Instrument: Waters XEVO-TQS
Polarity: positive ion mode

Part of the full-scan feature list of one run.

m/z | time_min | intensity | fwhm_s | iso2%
146.712 | 16.39 | 3.2e6 | 60 | -
264.929 | 16.39 | 3.2e6 | 47 | -
166.553 | 16.39 | 3.1e6 | 54 | -
264.865 | 16.39 | 3.0e6 | 16 | -
337.191 | 16.39 | 3.0e6 | 25 | -
161.561 | 16.44 | 5.8e6 | 92 | -
167.193 | 16.44 | 4.9e6 | 79 | -
163.993 | 16.44 | 4.5e6 | 89 | -
163.801 | 16.44 | 4.4e6 | 82 | -
162.265 | 16.44 | 4.2e6 | 82 | -
120.214 | 16.44 | 4.1e6 | 54 | -
252.512 | 16.44 | 3.9e6 | 79 | -
119.702 | 16.44 | 3.5e6 | 66 | -
119.638 | 16.44 | 2.8e6 | 38 | -
178.458 | 16.49 | 7.6e6 | 61 | -
395.308 | 16.49 | 3.7e6 | 66 | -
422.894 | 16.49 | 3.4e6 | 79 | -
408.109 | 16.49 | 2.8e6 | 44 | -
145.240 | 16.49 | 2.5e6 | 28 | -
359.273 | 16.49 | 2.5e6 | 22 | -
161.945 | 16.55 | 7.2e6 | 128 | -
162.073 | 16.55 | 7.1e6 | 121 | -
181.082 | 16.55 | 6.5e6 | 115 | -
180.570 | 16.55 | 5.2e6 | 99 | -
163.673 | 16.55 | 3.8e6 | 82 | -
312.101 | 16.55 | 3.1e6 | 22 | -
337.255 | 16.55 | 2.5e6 | 32 | -
179.290 | 16.60 | 7.3e6 | 112 | -
163.929 | 16.60 | 4.5e6 | 95 | -
423.022 | 16.60 | 3.5e6 | 79 | -
374.634 | 16.60 | 3.0e6 | 35 | -
272.098 | 16.60 | 2.9e6 | 41 | -
414.829 | 16.60 | 2.8e6 | 28 | -
330.982 | 16.60 | 2.5e6 | 41 | -
161.753 | 16.65 | 6.5e6 | 121 | -
434.607 | 16.65 | 3.2e6 | 54 | -
191.323 | 16.65 | 2.8e6 | 19 | -
269.410 | 16.65 | 2.3e6 | 28 | -
161.497 | 16.70 | 4.7e6 | 89 | -
146.904 | 16.70 | 4.6e6 | 79 | -
423.086 | 16.70 | 3.4e6 | 57 | -
394.540 | 16.70 | 3.2e6 | 28 | -
281.187 | 16.70 | 3.1e6 | 41 | -
423.278 | 16.70 | 2.8e6 | 19 | -
385.707 | 16.70 | 1.9e6 | 16 | -
351.976 | 16.76 | 2.8e6 | 25 | -
422.702 | 16.81 | 3.1e6 | 51 | -
330.854 | 16.81 | 2.1e6 | 19 | -
181.275 | 16.86 | 4.1e6 | 73 | -
330.919 | 16.86 | 2.5e6 | 19 | -
348.264 | 16.86 | 2.4e6 | 19 | -
431.919 | 16.86 | 2.3e6 | 22 | -
162.201 | 16.91 | 5.6e6 | 106 | -
267.553 | 16.91 | 3.6e6 | 93 | -
201.948 | 16.91 | 2.3e6 | 19 | -
164.121 | 16.97 | 4.3e6 | 85 | -
250.464 | 16.97 | 2.6e6 | 22 | -
434.543 | 16.97 | 2.6e6 | 32 | -
124.310 | 16.97 | 2.1e6 | 16 | -
435.183 | 17.02 | 3.2e6 | 38 | -
422.766 | 17.02 | 3.1e6 | 51 | -
270.178 | 17.02 | 2.9e6 | 22 | -
250.848 | 17.07 | 5.0e6 | 121 | -
269.986 | 17.07 | 4.7e6 | 92 | -
354.152 | 17.07 | 3.2e6 | 22 | -
270.114 | 17.07 | 3.2e6 | 70 | -
181.211 | 17.13 | 6.1e6 | 98 | -
148.504 | 17.13 | 5.6e6 | 87 | -
181.146 | 17.18 | 6.2e6 | 112 | -
269.666 | 17.18 | 4.8e6 | 73 | -
270.050 | 17.18 | 4.5e6 | 106 | -
369.962 | 17.18 | 3.0e6 | 32 | -
269.474 | 17.18 | 3.0e6 | 70 | -
435.119 | 17.23 | 3.4e6 | 73 | -
407.917 | 17.28 | 2.9e6 | 38 | -
144.600 | 17.39 | 6.0e6 | 70 | -
796.236 | 17.39 | 4.2e6 | 19 | -
144.728 | 17.44 | 7.0e6 | 104 | -
181.018 | 17.44 | 6.7e6 | 125 | -
180.634 | 17.44 | 6.5e6 | 112 | -
145.048 | 17.44 | 6.4e6 | 73 | -
180.762 | 17.44 | 6.0e6 | 137 | -
145.112 | 17.44 | 5.9e6 | 79 | -
796.492 | 17.44 | 4.9e6 | 22 | -
119.958 | 17.44 | 4.4e6 | 98 | -
358.633 | 17.50 | 7.8e6 | 136 | -
374.826 | 17.50 | 7.7e6 | 92 | -
374.762 | 17.50 | 7.1e6 | 89 | -
358.569 | 17.50 | 7.0e6 | 82 | -
810.253 | 17.50 | 6.0e6 | 16 | -
231.134 | 17.50 | 5.6e6 | 22 | -
145.176 | 17.50 | 5.0e6 | 104 | -
144.792 | 17.55 | 7.2e6 | 101 | -
401.644 | 17.55 | 7.1e6 | 180 | -
278.690 | 17.55 | 7.0e6 | 22 | -
347.816 | 17.55 | 6.0e6 | 41 | -
358.505 | 17.55 | 5.9e6 | 57 | -
435.183 | 17.55 | 5.9e6 | 114 | -
288.931 | 17.55 | 5.6e6 | 51 | -
230.814 | 17.55 | 5.5e6 | 51 | -
278.626 | 17.55 | 5.2e6 | 41 | -
280.738 | 17.55 | 5.2e6 | 54 | -
350.952 | 17.55 | 4.7e6 | 38 | -
796.428 | 17.55 | 4.6e6 | 35 | -
281.187 | 17.55 | 4.2e6 | 22 | -
401.708 | 17.60 | 7.8e6 | 177 | -
265.121 | 17.60 | 6.8e6 | 70 | -
264.801 | 17.60 | 6.5e6 | 70 | -
315.109 | 17.60 | 6.5e6 | 76 | -
375.146 | 17.60 | 6.1e6 | 51 | -
260.769 | 17.60 | 5.6e6 | 79 | -
407.725 | 17.60 | 5.5e6 | 22 | -
810.317 | 17.60 | 5.4e6 | 19 | -
329.830 | 17.60 | 5.2e6 | 16 | -
385.451 | 17.60 | 4.7e6 | 25 | -
302.884 | 17.65 | 7.6e6 | 32 | -
264.865 | 17.65 | 7.2e6 | 54 | -
434.799 | 17.65 | 6.8e6 | 79 | -
408.045 | 17.65 | 6.8e6 | 79 | -
264.929 | 17.65 | 6.7e6 | 89 | -
385.579 | 17.65 | 6.3e6 | 76 | -
287.139 | 17.65 | 6.0e6 | 76 | -
416.941 | 17.65 | 6.0e6 | 16 | -
301.796 | 17.65 | 5.8e6 | 19 | -
402.220 | 17.65 | 5.6e6 | 92 | -
286.819 | 17.65 | 5.5e6 | 51 | -
264.673 | 17.65 | 5.5e6 | 60 | -
328.998 | 17.65 | 5.4e6 | 38 | -
265.249 | 17.65 | 5.3e6 | 35 | -
338.215 | 17.65 | 5.3e6 | 28 | -
824.142 | 17.65 | 5.2e6 | 25 | -
330.022 | 17.65 | 5.2e6 | 44 | -
224.030 | 17.65 | 4.9e6 | 19 | -
287.715 | 17.65 | 4.5e6 | 19 | -
359.209 | 17.71 | 7.6e6 | 79 | -
346.664 | 17.71 | 7.1e6 | 225 | -
330.598 | 17.71 | 7.0e6 | 139 | -
264.993 | 17.71 | 6.9e6 | 66 | -
289.763 | 17.71 | 6.8e6 | 142 | -
314.981 | 17.71 | 6.8e6 | 149 | -
374.634 | 17.71 | 6.6e6 | 95 | -
184.795 | 17.71 | 6.6e6 | 316 | -
286.755 | 17.71 | 6.5e6 | 104 | -
407.917 | 17.71 | 6.3e6 | 79 | -
349.672 | 17.71 | 6.2e6 | 183 | -
330.534 | 17.71 | 6.0e6 | 41 | -
287.779 | 17.71 | 5.9e6 | 25 | -
407.853 | 17.71 | 5.8e6 | 82 | -
281.122 | 17.71 | 5.7e6 | 51 | -
289.059 | 17.71 | 5.7e6 | 35 | -
288.099 | 17.71 | 5.6e6 | 28 | -
346.408 | 17.71 | 5.5e6 | 35 | -
289.699 | 17.71 | 5.4e6 | 133 | -
432.047 | 17.71 | 5.3e6 | 13 | -
348.136 | 17.71 | 4.8e6 | 25 | -
330.662 | 17.76 | 7.1e6 | 187 | -
314.789 | 17.76 | 7.0e6 | 63 | -
287.075 | 17.76 | 6.8e6 | 28 | -
302.116 | 17.76 | 6.8e6 | 60 | -
434.671 | 17.76 | 6.5e6 | 63 | -
314.661 | 17.76 | 6.4e6 | 108 | -
314.725 | 17.76 | 6.4e6 | 92 | -
303.076 | 17.76 | 6.3e6 | 38 | -
288.739 | 17.76 | 6.2e6 | 35 | -
184.667 | 17.76 | 5.9e6 | 193 | -
315.237 | 17.76 | 5.9e6 | 79 | -
277.858 | 17.76 | 5.8e6 | 108 | -
286.883 | 17.76 | 5.8e6 | 92 | -
144.664 | 17.76 | 5.7e6 | 47 | -
223.966 | 17.76 | 5.5e6 | 22 | -
280.995 | 17.76 | 5.1e6 | 54 | -
434.543 | 17.76 | 5.1e6 | 28 | -
319.014 | 17.76 | 4.9e6 | 22 | -
329.766 | 17.76 | 4.5e6 | 35 | -
401.452 | 17.76 | 4.3e6 | 35 | -
144.856 | 17.81 | 7.0e6 | 95 | -
375.082 | 17.81 | 6.8e6 | 79 | -
386.219 | 17.81 | 6.7e6 | 95 | -
302.948 | 17.81 | 6.6e6 | 63 | -
435.055 | 17.81 | 6.6e6 | 152 | -
346.600 | 17.81 | 6.5e6 | 114 | -
329.958 | 17.81 | 6.2e6 | 35 | -
302.756 | 17.81 | 6.2e6 | 25 | -
302.820 | 17.81 | 5.9e6 | 47 | -
824.462 | 17.81 | 5.7e6 | 32 | -
287.843 | 17.81 | 5.6e6 | 47 | -
271.714 | 17.81 | 5.6e6 | 25 | -
288.163 | 17.81 | 5.5e6 | 38 | -
336.487 | 17.81 | 5.4e6 | 66 | -
276.066 | 17.81 | 5.3e6 | 13 | -
302.692 | 17.81 | 5.3e6 | 32 | -
359.273 | 17.81 | 5.3e6 | 41 | -
824.270 | 17.81 | 5.2e6 | 19 | -
136.151 | 17.81 | 5.1e6 | 41 | -
331.174 | 17.86 | 6.9e6 | 120 | -
346.792 | 17.86 | 6.6e6 | 282 | -
416.877 | 17.86 | 6.1e6 | 70 | -
230.942 | 17.86 | 6.1e6 | 82 | -
288.867 | 17.86 | 6.0e6 | 47 | -
231.070 | 17.86 | 6.0e6 | 54 | -
246.880 | 17.86 | 5.9e6 | 25 | -
416.749 | 17.86 | 5.8e6 | 32 | -
434.927 | 17.86 | 5.8e6 | 117 | -
294.756 | 17.86 | 5.8e6 | 76 | -
344.936 | 17.86 | 5.4e6 | 51 | -
375.210 | 17.86 | 5.2e6 | 60 | -
155.096 | 17.92 | 7.7e6 | 272 | -
402.028 | 17.92 | 7.5e6 | 301 | -
303.012 | 17.92 | 7.2e6 | 54 | -
402.156 | 17.92 | 7.1e6 | 149 | -
260.961 | 17.92 | 6.9e6 | 114 | -
347.112 | 17.92 | 6.8e6 | 183 | -
265.057 | 17.92 | 6.4e6 | 54 | -
337.319 | 17.92 | 6.1e6 | 130 | -
346.472 | 17.92 | 6.0e6 | 206 | -
265.185 | 17.92 | 6.0e6 | 70 | -
346.536 | 17.92 | 5.9e6 | 133 | -
415.021 | 17.92 | 5.4e6 | 22 | -
262.753 | 17.92 | 4.9e6 | 32 | -
434.991 | 17.97 | 7.5e6 | 22 | -
314.917 | 17.97 | 7.5e6 | 161 | -
290.147 | 17.97 | 7.1e6 | 183 | -
414.893 | 17.97 | 7.0e6 | 47 | -
315.173 | 17.97 | 7.0e6 | 133 | -
277.794 | 17.97 | 6.6e6 | 32 | -
401.580 | 17.97 | 6.5e6 | 196 | -
434.735 | 17.97 | 6.4e6 | 98 | -
374.890 | 17.97 | 6.4e6 | 98 | -
301.988 | 17.97 | 6.2e6 | 57 | -
289.955 | 17.97 | 6.0e6 | 231 | -
190.811 | 17.97 | 6.0e6 | 133 | -
190.683 | 17.97 | 6.0e6 | 32 | -
416.685 | 17.97 | 5.8e6 | 35 | -
302.180 | 17.97 | 5.8e6 | 35 | -
301.860 | 17.97 | 5.6e6 | 51 | -
407.661 | 17.97 | 5.6e6 | 22 | -
414.765 | 17.97 | 5.0e6 | 25 | -
288.035 | 17.97 | 5.0e6 | 51 | -
434.607 | 17.97 | 4.5e6 | 28 | -
431.983 | 17.97 | 4.5e6 | 35 | -
363.561 | 18.02 | 7.5e6 | 221 | -
375.018 | 18.02 | 7.3e6 | 76 | -
374.954 | 18.02 | 7.2e6 | 187 | -
120.086 | 18.02 | 6.8e6 | 120 | -
287.011 | 18.02 | 6.7e6 | 76 | -
363.497 | 18.02 | 6.7e6 | 187 | -
185.179 | 18.02 | 6.6e6 | 206 | -
301.924 | 18.02 | 6.6e6 | 70 | -
313.893 | 18.02 | 6.6e6 | 32 | -
385.515 | 18.02 | 6.6e6 | 63 | -
435.119 | 18.02 | 6.5e6 | 95 | -
120.150 | 18.02 | 5.9e6 | 149 | -
303.140 | 18.02 | 5.4e6 | 60 | -
271.842 | 18.02 | 5.3e6 | 35 | -
331.239 | 18.02 | 5.3e6 | 22 | -
417.005 | 18.02 | 5.2e6 | 28 | -
121.558 | 18.02 | 5.1e6 | 19 | -
278.050 | 18.02 | 5.0e6 | 47 | -
231.007 | 18.02 | 4.9e6 | 22 | -
318.822 | 18.02 | 4.8e6 | 104 | -
290.019 | 18.08 | 7.4e6 | 199 | -
289.891 | 18.08 | 7.2e6 | 196 | -
190.875 | 18.08 | 7.1e6 | 193 | -
184.987 | 18.08 | 7.1e6 | 117 | -
190.939 | 18.08 | 7.0e6 | 354 | -
184.731 | 18.08 | 7.0e6 | 139 | -
414.829 | 18.08 | 6.9e6 | 47 | -
260.897 | 18.08 | 6.5e6 | 85 | -
264.737 | 18.08 | 6.4e6 | 108 | -
261.089 | 18.08 | 6.3e6 | 70 | -
407.789 | 18.08 | 6.2e6 | 35 | -
374.698 | 18.08 | 6.1e6 | 95 | -
119.958 | 18.08 | 6.1e6 | 41 | -
374.570 | 18.08 | 5.5e6 | 76 | -
318.885 | 18.08 | 5.5e6 | 47 | -
262.881 | 18.08 | 5.5e6 | 44 | -
154.008 | 18.08 | 5.3e6 | 63 | -
224.094 | 18.08 | 5.2e6 | 38 | -
344.872 | 18.08 | 5.1e6 | 16 | -
347.816 | 18.08 | 4.7e6 | 13 | -
294.884 | 18.13 | 6.7e6 | 253 | -
261.025 | 18.13 | 6.5e6 | 57 | -
407.981 | 18.13 | 6.3e6 | 63 | -
277.922 | 18.13 | 6.2e6 | 108 | -
374.506 | 18.13 | 6.2e6 | 60 | -
280.866 | 18.13 | 5.7e6 | 89 | -
135.959 | 18.13 | 5.7e6 | 32 | -
286.947 | 18.13 | 5.6e6 | 168 | -
263.009 | 18.13 | 4.8e6 | 73 | -
402.092 | 18.18 | 7.1e6 | 161 | -
290.083 | 18.18 | 7.1e6 | 218 | -
314.853 | 18.18 | 7.1e6 | 177 | -
154.648 | 18.18 | 6.9e6 | 329 | -
289.827 | 18.18 | 6.6e6 | 177 | -
302.052 | 18.18 | 6.1e6 | 54 | -
262.945 | 18.18 | 5.8e6 | 19 | -
223.902 | 18.18 | 5.8e6 | 70 | -
119.894 | 18.18 | 5.7e6 | 89 | -
276.194 | 18.18 | 4.8e6 | 16 | -
312.805 | 18.23 | 7.2e6 | 339 | -
364.265 | 18.23 | 7.0e6 | 275 | -
401.516 | 18.23 | 6.6e6 | 79 | -
434.863 | 18.23 | 6.4e6 | 108 | -
338.151 | 18.23 | 6.4e6 | 28 | -
144.664 | 18.23 | 5.5e6 | 35 | -
157.849 | 18.23 | 5.3e6 | 92 | -
185.115 | 18.29 | 7.1e6 | 177 | -
312.485 | 18.29 | 6.6e6 | 218 | -
347.176 | 18.29 | 6.6e6 | 212 | -
294.692 | 18.29 | 6.3e6 | 82 | -
158.169 | 18.29 | 5.7e6 | 25 | -
261.153 | 18.29 | 5.1e6 | 92 | -
184.923 | 18.34 | 7.4e6 | 275 | -
185.243 | 18.34 | 6.7e6 | 44 | -
120.022 | 18.34 | 6.4e6 | 187 | -
247.072 | 18.34 | 5.9e6 | 28 | -
225.502 | 18.34 | 5.2e6 | 196 | -
328.870 | 18.34 | 5.0e6 | 54 | -
228.062 | 18.34 | 4.9e6 | 32 | -
278.562 | 18.34 | 4.8e6 | 19 | -
350.184 | 18.39 | 6.6e6 | 187 | -
226.910 | 18.39 | 6.4e6 | 35 | -
191.195 | 18.39 | 6.3e6 | 51 | -
276.002 | 18.39 | 6.3e6 | 70 | -
275.810 | 18.39 | 6.1e6 | 41 | -
155.224 | 18.39 | 6.1e6 | 85 | -
279.266 | 18.39 | 5.8e6 | 209 | -
280.995 | 18.39 | 5.7e6 | 60 | -
348.008 | 18.39 | 5.5e6 | 104 | -
157.977 | 18.39 | 5.5e6 | 70 | -
375.146 | 18.39 | 5.3e6 | 22 | -
347.880 | 18.39 | 5.1e6 | 127 | -
329.958 | 18.39 | 5.1e6 | 47 | -
170.906 | 18.39 | 4.7e6 | 32 | -
359.273 | 18.39 | 4.4e6 | 19 | -
313.893 | 18.44 | 5.7e6 | 117 | -
272.930 | 18.44 | 5.5e6 | 28 | -
279.906 | 18.44 | 5.5e6 | 79 | -
280.098 | 18.44 | 5.4e6 | 28 | -
416.941 | 18.44 | 5.0e6 | 28 | -
279.970 | 18.44 | 4.7e6 | 16 | -
349.608 | 18.50 | 6.4e6 | 22 | -
280.034 | 18.50 | 6.3e6 | 35 | -
361.705 | 18.50 | 6.2e6 | 44 | -
314.149 | 18.50 | 5.3e6 | 51 | -
119.766 | 18.50 | 5.2e6 | 35 | -
272.162 | 18.50 | 5.1e6 | 51 | -
414.765 | 18.50 | 4.6e6 | 22 | -
243.295 | 18.55 | 6.8e6 | 231 | -
246.944 | 18.55 | 6.3e6 | 228 | -
226.974 | 18.55 | 5.6e6 | 60 | -
275.746 | 18.55 | 5.3e6 | 85 | -
190.747 | 18.55 | 5.2e6 | 35 | -
329.894 | 18.55 | 5.1e6 | 60 | -
246.624 | 18.55 | 4.7e6 | 38 | -
421.934 | 18.55 | 4.6e6 | 38 | -
149.208 | 18.60 | 7.5e6 | 202 | -
347.048 | 18.60 | 7.4e6 | 253 | -
165.913 | 18.60 | 6.3e6 | 28 | -
246.816 | 18.60 | 5.8e6 | 225 | -
271.906 | 18.60 | 5.6e6 | 32 | -
226.398 | 18.60 | 5.6e6 | 82 | -
170.778 | 18.60 | 4.9e6 | 22 | -
350.824 | 18.60 | 4.4e6 | 28 | -
278.050 | 18.66 | 6.2e6 | 41 | -
280.930 | 18.66 | 5.5e6 | 76 | -
289.059 | 18.66 | 5.1e6 | 25 | -
273.058 | 18.66 | 5.0e6 | 25 | -
138.199 | 18.66 | 4.9e6 | 22 | -
294.948 | 18.71 | 6.4e6 | 165 | -
260.833 | 18.71 | 6.1e6 | 108 | -
171.034 | 18.71 | 5.3e6 | 28 | -
144.984 | 18.71 | 5.2e6 | 25 | -
303.012 | 18.71 | 4.4e6 | 28 | -
127.126 | 18.76 | 6.5e6 | 57 | -
288.995 | 18.76 | 6.1e6 | 98 | -
347.240 | 18.76 | 5.7e6 | 25 | -
362.089 | 18.76 | 5.5e6 | 35 | -
314.085 | 18.76 | 5.5e6 | 111 | -
153.880 | 18.76 | 5.1e6 | 16 | -
338.023 | 18.76 | 4.7e6 | 66 | -
190.619 | 18.76 | 4.3e6 | 25 | -
148.568 | 18.81 | 6.3e6 | 85 | -
313.317 | 18.81 | 5.6e6 | 70 | -
224.094 | 18.81 | 5.3e6 | 38 | -
127.190 | 18.81 | 5.0e6 | 41 | -
223.838 | 18.81 | 4.9e6 | 60 | -
226.846 | 18.81 | 4.6e6 | 25 | -
260.705 | 18.81 | 4.4e6 | 32 | -
295.204 | 18.81 | 4.2e6 | 22 | -
281.122 | 18.81 | 4.0e6 | 22 | -
295.140 | 18.87 | 6.5e6 | 301 | -
277.986 | 18.87 | 6.1e6 | 70 | -
157.785 | 18.87 | 6.1e6 | 70 | -
157.913 | 18.87 | 5.5e6 | 54 | -
171.162 | 18.87 | 5.2e6 | 120 | -
313.829 | 18.87 | 5.2e6 | 44 | -
313.701 | 18.92 | 6.0e6 | 70 | -
334.567 | 18.92 | 5.9e6 | 269 | -
165.849 | 18.92 | 5.7e6 | 22 | -
